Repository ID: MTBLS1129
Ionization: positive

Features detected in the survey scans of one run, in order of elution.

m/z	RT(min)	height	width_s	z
210.018	0.81	1.2e4	6	-
196.986	0.81	1.1e4	7	-
318.166	0.81	1.0e4	4	1
397.068	0.81	6.3e3	4	2
150.981	0.81	6.2e3	4	-
313.051	0.82	2.7e4	6	1
347.039	0.82	1.2e4	6	-
386.085	0.82	1.2e4	4	2
405.058	0.82	2.7e4	5	1
203.008	0.82	1.1e4	3	-
395.049	0.82	7.2e3	5	-
270.161	0.83	8.7e3	3	1
261.057	0.83	6.2e3	6	-
573.098	0.84	1.9e4	5	-
317.217	0.84	1.8e4	3	-
291.140	0.84	9.6e3	3	-
625.061	0.84	9.0e3	5	-
590.089	0.84	7.7e3	5	-
152.056	0.84	4.6e4	10	-
339.201	0.84	1.1e4	3	-
373.560	0.84	7.9e3	3	1
405.559	0.84	7.8e3	5	-
213.122	0.84	7.6e3	3	-
374.155	0.84	7.2e3	4	1
708.165	0.85	2.3e4	3	1
527.092	0.85	1.3e4	4	1
771.160	0.85	1.0e4	3	1
364.063	0.85	7.7e3	8	-
746.111	0.85	1.6e4	3	1
562.066	0.85	1.5e4	3	1
448.119	0.85	1.2e4	3	1
483.072	0.85	1.1e4	3	2
510.102	0.85	9.5e3	3	-
280.092	0.85	8.1e3	8	-
511.112	0.85	6.4e3	4	1
118.065	0.86	3.8e4	3	-
121.064	0.86	3.0e4	4	1
645.170	0.86	1.7e4	3	-
683.118	0.86	1.5e4	3	1
117.057	0.86	9.6e3	3	-
109.064	0.86	9.3e3	4	-
220.029	0.86	6.7e3	5	-
226.043	0.86	6.6e3	4	-
401.102	0.86	3.8e4	3	1
204.064	0.86	3.7e4	4	1
283.024	0.86	1.6e4	7	-
103.054	0.86	9.9e3	4	-
326.123	0.86	7.6e3	5	-
220.026	0.86	7.3e3	3	-
582.174	0.86	6.1e3	3	-
250.054	0.87	8.0e3	4	-
77.038	0.87	7.0e3	4	-
499.069	0.87	6.3e3	4	1
317.998	0.87	1.3e4	5	1
327.031	0.88	1.1e4	6	-
248.149	0.89	3.2e4	5	1
351.122	0.90	1.4e4	2	1
432.239	0.92	2.0e4	2	1
301.143	0.92	1.8e4	3	-
347.149	0.92	1.4e4	3	-
319.153	0.92	1.2e4	3	-
399.113	0.92	9.5e3	3	-
470.182	0.92	6.1e3	3	-
189.007	0.93	1.9e4	3	1
160.986	0.95	6.6e3	3	-
260.195	0.96	8.8e3	2	-
176.038	0.97	2.6e4	4	1
331.173	0.98	1.2e4	4	1
470.185	0.99	5.1e4	4	1
399.113	0.99	3.5e4	4	1
454.216	0.99	1.9e4	4	-
416.259	0.99	1.8e4	3	1
234.065	0.99	1.4e4	5	1
623.262	0.99	1.1e4	4	1
317.115	0.99	1.0e4	4	-
385.664	0.99	9.9e3	4	2
217.059	0.99	7.2e3	6	-
323.125	0.99	6.7e3	4	-
320.117	0.99	6.5e3	3	-
303.175	0.99	6.4e3	4	1
601.279	0.99	6.1e3	3	1
319.155	0.99	5.2e4	4	-
364.138	0.99	1.6e4	4	1
200.076	0.99	1.3e4	5	-
462.197	0.99	1.3e4	4	2
488.195	0.99	1.1e4	4	1
301.644	0.99	8.9e3	4	-
268.020	0.99	8.0e3	4	-
360.182	0.99	6.9e3	5	-
421.093	0.99	6.3e3	4	1
451.211	0.99	6.3e3	4	2
470.686	0.99	6.2e3	4	1
516.188	1.00	7.6e3	3	-
568.153	1.00	6.5e3	4	-
471.184	1.00	6.5e3	4	-
385.097	1.00	6.3e3	5	-
241.981	1.02	2.8e4	2	-
198.940	1.02	1.3e4	1	-
77.037	1.02	1.2e4	3	-
91.054	1.02	9.3e3	1	-
